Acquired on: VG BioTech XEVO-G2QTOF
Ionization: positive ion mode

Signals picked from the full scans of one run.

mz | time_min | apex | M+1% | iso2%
535.144 | 3.90 | 4.7e2 | - | -
612.156 | 3.90 | 4.5e2 | - | -
1258.367 | 3.90 | 1.1e3 | - | -
633.211 | 3.90 | 5.1e2 | - | -
573.269 | 3.91 | 6.1e2 | - | -
178.058 | 3.91 | 6.2e2 | - | -
407.077 | 3.91 | 5.5e2 | - | -
1182.352 | 3.91 | 5.5e2 | - | -
1297.392 | 3.91 | 5.2e2 | - | -
1260.376 | 3.91 | 4.5e2 | - | -
969.369 | 3.91 | 5.4e2 | 67 | -
589.267 | 3.91 | 5.2e2 | - | -
648.148 | 3.91 | 1.2e3 | - | -
465.105 | 3.91 | 9.3e2 | - | -
182.081 | 3.91 | 8.2e2 | - | -
588.262 | 3.92 | 1.5e3 | - | -
969.348 | 3.92 | 8.2e2 | - | -
574.286 | 3.92 | 6.7e2 | - | -
662.246 | 3.92 | 4.9e2 | - | -
303.051 | 3.92 | 1.5e3 | 16 | -
588.268 | 3.92 | 1.2e3 | - | -
476.200 | 3.92 | 6.9e2 | 20 | -
606.275 | 3.92 | 7.1e2 | - | -
778.253 | 3.92 | 1.1e3 | 50 | 16
573.267 | 3.92 | 4.7e2 | - | -
514.149 | 3.93 | 8.6e2 | - | -
652.247 | 3.93 | 6.3e2 | - | -
343.083 | 3.93 | 4.9e2 | - | -
627.176 | 3.93 | 1.0e3 | - | -
612.167 | 3.93 | 9.3e2 | - | -
535.149 | 3.93 | 5.4e2 | 39 | -
972.383 | 3.93 | 5.8e2 | 38 | -
315.142 | 3.93 | 1.3e3 | - | -
620.260 | 3.93 | 5.0e2 | - | -
371.200 | 3.93 | 4.8e2 | - | -
766.310 | 3.93 | 1.0e3 | 33 | 97
355.105 | 3.93 | 5.0e2 | - | -
589.270 | 3.93 | 4.7e2 | - | -
767.304 | 3.93 | 4.7e2 | - | -
223.133 | 3.94 | 4.9e2 | - | -
1180.464 | 3.94 | 4.6e2 | - | -
768.327 | 3.94 | 1.2e3 | - | -
625.297 | 3.94 | 6.2e2 | - | -
130.966 | 3.94 | 4.8e2 | - | -
186.960 | 3.94 | 4.8e2 | - | -
972.400 | 3.94 | 4.6e2 | - | -
363.142 | 3.94 | 1.3e3 | - | -
533.261 | 3.95 | 7.1e2 | - | -
768.349 | 3.95 | 5.3e2 | - | -
133.101 | 3.95 | 1.2e3 | 15 | -
632.214 | 3.95 | 8.3e2 | - | -
476.191 | 3.95 | 1.1e3 | 30 | -
371.208 | 3.95 | 7.2e2 | - | -
370.246 | 3.95 | 4.8e2 | - | -
371.204 | 3.95 | 7.5e2 | - | -
137.096 | 3.95 | 5.3e2 | - | -
251.137 | 3.96 | 8.5e2 | - | -
223.135 | 3.96 | 5.4e2 | - | -
588.250 | 3.96 | 4.5e2 | - | -
476.196 | 3.96 | 9.5e2 | - | -
666.224 | 3.96 | 5.6e2 | 52 | -
533.255 | 3.96 | 5.0e2 | - | -
163.133 | 3.97 | 6.1e2 | - | -
711.293 | 3.97 | 5.5e2 | - | -
836.289 | 3.97 | 6.1e2 | 30 | -
225.149 | 3.97 | 4.8e2 | - | -
253.144 | 3.97 | 8.8e2 | - | -
666.229 | 3.97 | 6.1e2 | - | -
489.177 | 3.98 | 5.6e2 | - | -
227.168 | 3.98 | 5.3e2 | - | -
632.218 | 3.98 | 1.1e3 | - | -
135.080 | 3.98 | 4.8e2 | - | -
343.085 | 3.98 | 6.7e2 | - | -
182.080 | 3.98 | 5.5e2 | - | -
225.146 | 3.99 | 4.5e2 | 24 | -
434.117 | 3.99 | 1.3e3 | - | -
355.102 | 3.99 | 7.0e2 | - | -
633.221 | 3.99 | 6.1e2 | - | -
544.156 | 3.99 | 6.3e2 | - | -
206.081 | 4.00 | 1.0e3 | - | -
636.250 | 4.00 | 1.1e3 | 39 | 31
583.155 | 4.00 | 9.1e2 | - | -
287.056 | 4.00 | 5.7e2 | - | -
506.208 | 4.01 | 5.4e2 | - | -
371.206 | 4.01 | 1.4e3 | - | -
579.206 | 4.01 | 6.0e2 | 43 | -
251.141 | 4.01 | 5.1e2 | - | -
249.112 | 4.01 | 1.5e3 | 19 | -
533.260 | 4.01 | 1.1e3 | 29 | -
632.208 | 4.01 | 4.8e2 | - | -
701.133 | 4.02 | 1.2e3 | - | -
435.167 | 4.02 | 5.8e2 | - | -
219.101 | 4.02 | 1.3e3 | - | -
433.116 | 4.03 | 1.3e3 | - | -
130.966 | 4.03 | 4.9e2 | - | -
219.100 | 4.03 | 9.8e2 | - | -
355.100 | 4.03 | 5.0e2 | 30 | -
285.131 | 4.03 | 1.4e3 | - | -
702.139 | 4.04 | 8.5e2 | - | -
111.020 | 4.04 | 4.9e2 | - | -
